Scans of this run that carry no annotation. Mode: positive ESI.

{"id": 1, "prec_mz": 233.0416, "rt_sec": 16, "peak_list": [[94.065, 586], [96.044, 64], [104.108, 36], [108.042, 89], [110.060, 197], [124.075, 999], [125.080, 51], [134.062, 32], [138.054, 163], [160.075, 71], [173.083, 43], [174.075, 34], [188.072, 106], [201.072, 31], [216.096, 66], [231.122, 36]]}

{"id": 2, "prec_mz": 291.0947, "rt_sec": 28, "peak_list": [[99.044, 57], [112.036, 44], [121.028, 63], [133.049, 46], [146.058, 39], [149.074, 37], [150.092, 40], [162.087, 41], [203.086, 49], [206.082, 44], [230.087, 78], [244.127, 50], [272.088, 47], [272.128, 62], [274.087, 38], [276.131, 50], [289.152, 127], [291.094, 999]]}

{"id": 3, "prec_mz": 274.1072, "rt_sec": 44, "peak_list": [[129.064, 48], [137.061, 39], [138.054, 40], [146.056, 54], [199.059, 39], [213.075, 60], [214.086, 38], [215.095, 49], [216.067, 68], [216.097, 49], [228.103, 90], [230.076, 42], [244.062, 106], [258.073, 50], [259.083, 650], [260.088, 60], [272.131, 126], [274.107, 999]]}

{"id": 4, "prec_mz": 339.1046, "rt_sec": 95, "peak_list": [[119.050, 196], [147.044, 999], [148.045, 139], [163.038, 128], [189.052, 69], [271.071, 58], [337.141, 53], [339.100, 65]]}

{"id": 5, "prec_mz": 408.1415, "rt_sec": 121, "peak_list": [[138.067, 48], [144.037, 83], [153.042, 72], [166.045, 129], [175.049, 97], [194.078, 99], [195.056, 68], [195.087, 349], [204.062, 180], [210.077, 101], [217.069, 605], [223.066, 124], [232.072, 981], [235.079, 174], [241.076, 999], [269.054, 57], [287.064, 79], [320.107, 344]]}

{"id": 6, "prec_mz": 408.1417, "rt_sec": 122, "peak_list": [[144.037, 96], [153.042, 98], [166.045, 149], [175.050, 131], [194.079, 109], [195.057, 75], [195.087, 361], [204.062, 188], [210.075, 125], [217.069, 702], [223.066, 126], [232.072, 977], [235.081, 177], [241.076, 999], [269.054, 78], [273.049, 74], [287.066, 117], [320.106, 396]]}

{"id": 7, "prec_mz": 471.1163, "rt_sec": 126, "peak_list": [[84.960, 546], [102.970, 140], [135.046, 82], [163.038, 999], [164.042, 118], [195.085, 694], [196.091, 120], [231.016, 79], [273.028, 91], [277.069, 124], [279.040, 159], [297.049, 681], [315.064, 929], [316.066, 120], [393.050, 82], [411.057, 104], [429.073, 248], [469.160, 104]]}

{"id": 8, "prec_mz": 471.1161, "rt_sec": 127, "peak_list": [[84.959, 427], [102.970, 79], [135.045, 83], [145.026, 108], [163.039, 999], [164.044, 102], [195.087, 908], [196.089, 71], [213.006, 87], [231.016, 67], [273.027, 152], [279.040, 265], [297.050, 619], [298.059, 110], [315.061, 828], [316.064, 66], [411.061, 75], [429.071, 164]]}

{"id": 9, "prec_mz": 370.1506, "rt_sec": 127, "peak_list": [[117.032, 38], [119.047, 33], [135.044, 61], [145.028, 204], [147.043, 999], [148.045, 86], [149.057, 36], [163.038, 677], [164.043, 48], [177.054, 319], [178.055, 36], [195.088, 69], [208.096, 105]]}

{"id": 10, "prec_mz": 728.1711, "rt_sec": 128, "peak_list": [[163.038, 229], [164.042, 32], [355.103, 46], [377.085, 999], [378.089, 126]]}

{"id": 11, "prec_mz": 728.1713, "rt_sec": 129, "peak_list": [[163.039, 251], [355.100, 50], [377.084, 999], [378.087, 113]]}

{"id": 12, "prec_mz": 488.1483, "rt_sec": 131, "peak_list": [[145.029, 45], [163.038, 578], [164.042, 86], [195.087, 999], [196.089, 92], [231.017, 61], [237.007, 48], [249.029, 54], [255.017, 82], [269.032, 99], [273.027, 167], [287.065, 84], [357.071, 42], [365.072, 52], [411.061, 71], [425.097, 104], [429.068, 47], [443.109, 106]]}

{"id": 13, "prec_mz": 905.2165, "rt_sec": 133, "peak_list": [[163.038, 999], [164.041, 85], [195.088, 42], [374.076, 665], [375.078, 100], [383.078, 49], [411.063, 42], [429.074, 56], [551.123, 395], [551.625, 210], [552.125, 81], [552.622, 45], [553.119, 33], [567.107, 45], [585.112, 169], [586.127, 36], [747.144, 285], [748.154, 132]]}

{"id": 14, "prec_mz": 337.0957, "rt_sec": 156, "peak_list": [[111.044, 135], [117.030, 35], [135.043, 122], [145.027, 111], [163.038, 999], [164.041, 97], [181.048, 155], [335.149, 36]]}

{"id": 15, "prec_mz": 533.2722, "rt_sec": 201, "peak_list": [[86.097, 38], [129.065, 76], [136.075, 728], [137.078, 65], [145.027, 50], [149.059, 92], [163.039, 216], [177.054, 48], [195.087, 999], [196.089, 106], [211.148, 34], [212.103, 78], [240.096, 311], [241.098, 59], [249.160, 48], [375.166, 80], [403.161, 188], [404.166, 45]]}

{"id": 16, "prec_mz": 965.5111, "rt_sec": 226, "peak_list": [[145.049, 46], [163.059, 49], [239.179, 48], [285.185, 999], [286.188, 197], [303.195, 494], [304.199, 104]]}

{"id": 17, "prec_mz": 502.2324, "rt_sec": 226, "peak_list": [[137.059, 72], [163.038, 111], [197.132, 92], [200.044, 145], [203.053, 85], [211.148, 115], [229.123, 84], [239.148, 67], [239.176, 337], [257.189, 126], [267.175, 89], [285.184, 999], [286.186, 192], [303.196, 134], [359.153, 67], [419.177, 75], [429.116, 83], [500.183, 84]]}

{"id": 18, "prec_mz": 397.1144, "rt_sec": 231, "peak_list": [[98.096, 46], [117.033, 48], [126.091, 44], [135.045, 139], [138.055, 53], [145.028, 89], [163.039, 999], [164.040, 113], [177.053, 48], [188.073, 51], [267.117, 45], [378.142, 53], [379.134, 71], [394.167, 86], [394.210, 57], [395.104, 51], [395.162, 180], [395.204, 53]]}

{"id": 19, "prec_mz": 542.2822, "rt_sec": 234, "peak_list": [[86.097, 85], [137.057, 50], [145.029, 65], [163.037, 82], [177.054, 318], [185.138, 53], [193.050, 118], [195.088, 999], [197.130, 59], [205.087, 84], [269.031, 46], [337.108, 88], [338.208, 116], [366.240, 153], [384.248, 76], [425.075, 58], [539.231, 50], [540.222, 70]]}

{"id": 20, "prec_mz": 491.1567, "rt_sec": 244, "peak_list": [[137.023, 185], [137.059, 273], [138.061, 79], [140.142, 55], [161.059, 225], [162.067, 62], [163.039, 153], [177.053, 62], [189.053, 999], [190.060, 94], [190.084, 53], [195.088, 80], [283.092, 54], [299.092, 200], [488.181, 77], [488.223, 69], [489.171, 140], [489.206, 134]]}

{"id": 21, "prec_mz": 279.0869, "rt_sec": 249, "peak_list": [[123.041, 35], [136.077, 36], [141.054, 59], [161.058, 36], [162.092, 34], [164.071, 34], [169.049, 999], [170.053, 71], [175.074, 34], [193.094, 38], [199.062, 42], [203.070, 51], [206.077, 34], [212.070, 701], [213.073, 127], [214.081, 36], [234.095, 45], [252.098, 35]]}

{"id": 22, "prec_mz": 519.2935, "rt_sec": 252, "peak_list": [[120.080, 735], [137.059, 80], [145.027, 91], [147.043, 76], [152.106, 126], [163.038, 999], [177.058, 74], [180.100, 137], [261.121, 214], [262.121, 90], [277.119, 150], [278.125, 80], [327.100, 75], [408.213, 91], [453.189, 80], [516.184, 115], [516.242, 115], [517.206, 174]]}

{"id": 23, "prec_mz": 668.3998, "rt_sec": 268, "peak_list": [[86.097, 246], [87.098, 40], [163.038, 108], [199.181, 74], [227.176, 67], [241.080, 45], [284.122, 74], [312.120, 354], [313.121, 48], [397.209, 679], [398.210, 117], [425.204, 999], [426.207, 231], [427.213, 44], [510.294, 75], [538.289, 403], [539.289, 132], [651.372, 45]]}

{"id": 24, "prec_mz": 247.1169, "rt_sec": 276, "peak_list": [[97.028, 111], [121.075, 111], [122.083, 88], [127.037, 60], [135.091, 226], [137.057, 53], [145.048, 48], [187.082, 125], [189.076, 47], [190.087, 46], [201.064, 47], [213.101, 173], [214.075, 53], [215.082, 328], [229.097, 999], [230.104, 745], [231.103, 70], [245.128, 845]]}

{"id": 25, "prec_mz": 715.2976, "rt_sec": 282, "peak_list": [[163.037, 66], [175.038, 92], [207.065, 999], [208.067, 137], [329.173, 93], [351.107, 36], [369.119, 117], [713.315, 31], [715.305, 33]]}

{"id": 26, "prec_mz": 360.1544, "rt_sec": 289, "peak_list": [[81.033, 46], [120.080, 999], [121.083, 51], [133.064, 58], [137.059, 76], [147.111, 49], [159.119, 60], [189.061, 53], [190.122, 61], [191.074, 46], [214.085, 56], [244.098, 49], [280.111, 46], [330.241, 56], [343.149, 45], [358.123, 76], [358.176, 72], [358.239, 353]]}

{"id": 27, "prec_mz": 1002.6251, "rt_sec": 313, "peak_list": [[152.109, 26], [163.036, 55], [191.068, 29], [390.238, 69], [489.312, 39], [572.347, 60], [590.353, 84], [591.381, 40], [671.409, 55], [672.419, 27], [689.429, 72], [690.418, 33], [760.461, 149], [761.463, 65], [873.536, 57], [874.563, 41], [999.534, 28], [1002.625, 999]]}

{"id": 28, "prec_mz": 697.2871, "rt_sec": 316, "peak_list": [[86.095, 61], [120.078, 51], [136.077, 45], [175.038, 159], [207.066, 999], [208.067, 86], [229.153, 54], [329.173, 42], [338.130, 43], [344.154, 44], [351.106, 58], [369.118, 134], [694.248, 43], [694.296, 94], [694.359, 65], [695.266, 51], [695.312, 93], [695.358, 88]]}

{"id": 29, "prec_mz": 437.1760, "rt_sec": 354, "peak_list": [[86.095, 49], [137.056, 54], [151.073, 55], [163.076, 103], [191.070, 999], [192.066, 109], [229.085, 57], [278.119, 61], [361.144, 50], [435.139, 47], [435.205, 77], [437.174, 58]]}

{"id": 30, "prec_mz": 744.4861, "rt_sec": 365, "peak_list": [[157.135, 34], [185.129, 103], [245.185, 79], [295.165, 135], [313.176, 360], [314.178, 47], [384.251, 111], [394.234, 512], [395.234, 92], [412.244, 893], [413.248, 188], [483.282, 999], [484.286, 262], [485.287, 53], [596.368, 227], [597.370, 76], [636.359, 197], [705.420, 37]]}

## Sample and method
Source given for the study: food fermentation metagenome
MS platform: maXis
Study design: Untargeted LC-MS/MS metabolomics of a plate of fermented food samples (pickles, yogurt, tempeh, miso, bread, chocolate, salami and others) from the Global FoodOmics project. Samples are ethanol extracts with no designed treatment comparison; foods differ by type.
Preparation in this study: Standard ethanol extraction; C18 reversed-phase UHPLC, Bruker maXis Impact, positive polarity data-dependent LC-MS/MS.
Method: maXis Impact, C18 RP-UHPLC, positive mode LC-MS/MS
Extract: ethanol
Data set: GFOP - Food - Plate4 fermented
